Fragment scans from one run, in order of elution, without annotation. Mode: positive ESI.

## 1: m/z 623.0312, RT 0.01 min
623.029 / 100
558.016 / 40
541.009 / 29
540.077 / 15
540.006 / 91
477.989 / 70
475.996 / 32
457.991 / 11
455.984 / 18
415.976 / 13
413.976 / 16
393.971 / 31
331.955 / 12
311.948 / 12
289.940 / 12
269.936 / 13
208.967 / 9
205.969 / 9

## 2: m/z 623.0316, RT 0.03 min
623.034 / 100
559.023 / 12
558.016 / 25
541.005 / 12
540.007 / 81
478.986 / 9
477.987 / 46
475.993 / 23
457.986 / 10
455.987 / 22
433.986 / 8
415.972 / 19
413.975 / 12
395.968 / 8
393.970 / 15
371.960 / 10
331.951 / 16
289.941 / 16

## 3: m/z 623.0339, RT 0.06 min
623.032 / 100
558.018 / 33
541.011 / 18
540.006 / 93
493.997 / 10
477.987 / 53
475.993 / 27
457.980 / 16
455.991 / 18
415.973 / 21
413.978 / 17
395.968 / 9
394.966 / 13
393.970 / 23
353.958 / 11
351.955 / 9
289.942 / 14
125.991 / 10

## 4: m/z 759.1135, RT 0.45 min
624.026 / 9
623.029 / 20
622.030 / 100
601.957 / 8
474.452 / 9
139.094 / 8
138.088 / 53
121.088 / 9
121.062 / 47

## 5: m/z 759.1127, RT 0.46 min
624.033 / 5
623.031 / 17
622.030 / 100
618.883 / 3
540.007 / 3
515.796 / 4
390.021 / 3
363.134 / 4
331.883 / 5
248.918 / 4
213.076 / 4
139.092 / 4
138.090 / 38
122.067 / 4
121.063 / 66
116.113 / 4

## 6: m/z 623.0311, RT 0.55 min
623.031 / 88
558.016 / 42
540.007 / 100
496.003 / 10
477.988 / 40
475.987 / 19
457.978 / 11
455.981 / 21
415.972 / 22
413.972 / 17
393.969 / 20
353.954 / 9
332.937 / 11
331.953 / 15
329.956 / 8
290.928 / 10
287.947 / 9
123.994 / 11

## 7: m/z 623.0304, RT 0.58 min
623.034 / 100
558.016 / 42
541.007 / 24
540.005 / 95
478.972 / 11
477.989 / 46
475.992 / 43
457.984 / 12
455.985 / 20
415.973 / 26
413.979 / 20
393.971 / 21
391.974 / 14
351.960 / 14
331.956 / 18
311.947 / 14
291.936 / 10
127.989 / 10

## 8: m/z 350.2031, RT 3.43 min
292.089 / 10
266.960 / 12
243.143 / 10
217.128 / 11
216.119 / 18
202.105 / 27
192.086 / 12
191.078 / 14
185.122 / 12
173.106 / 11
160.041 / 100
159.080 / 11
149.073 / 11
146.056 / 12
143.091 / 21
120.078 / 11
114.033 / 22
102.106 / 14

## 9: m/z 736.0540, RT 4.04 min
718.304 / 15
645.022 / 15
644.687 / 12
644.008 / 100
627.671 / 11
598.947 / 12
557.285 / 13
550.846 / 16
481.933 / 11
421.201 / 15
338.225 / 14
285.160 / 14
250.058 / 15
245.141 / 11
214.113 / 12
213.121 / 12
115.035 / 26
106.046 / 12

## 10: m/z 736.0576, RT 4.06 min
733.762 / 8
675.673 / 9
645.017 / 18
644.127 / 12
644.011 / 100
643.653 / 10
636.070 / 9
606.913 / 10
605.049 / 9
552.672 / 8
440.265 / 9
356.177 / 8
351.205 / 11
228.132 / 16
213.120 / 17
184.107 / 9
161.103 / 8
115.038 / 11

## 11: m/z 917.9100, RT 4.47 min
898.514 / 56
803.742 / 57
802.598 / 52
787.716 / 57
713.979 / 82
662.832 / 61
585.244 / 55
556.272 / 63
547.311 / 73
459.196 / 54
458.196 / 65
431.231 / 52
415.181 / 66
364.980 / 100
341.222 / 83
296.157 / 60
288.131 / 61
166.081 / 54

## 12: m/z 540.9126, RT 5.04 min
540.917 / 42
538.915 / 13
444.925 / 10
382.029 / 20
381.030 / 81
380.038 / 21
379.032 / 76
355.943 / 14
354.944 / 100
353.954 / 19
352.946 / 76
299.106 / 12
211.068 / 16
210.064 / 36
201.957 / 13
200.951 / 20
181.065 / 16
152.999 / 38

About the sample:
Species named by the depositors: Homo sapiens
Acquired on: maXis
Preparation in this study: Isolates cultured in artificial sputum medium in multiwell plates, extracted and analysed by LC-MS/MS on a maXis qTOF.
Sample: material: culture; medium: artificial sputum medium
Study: CF Strains ASM Media
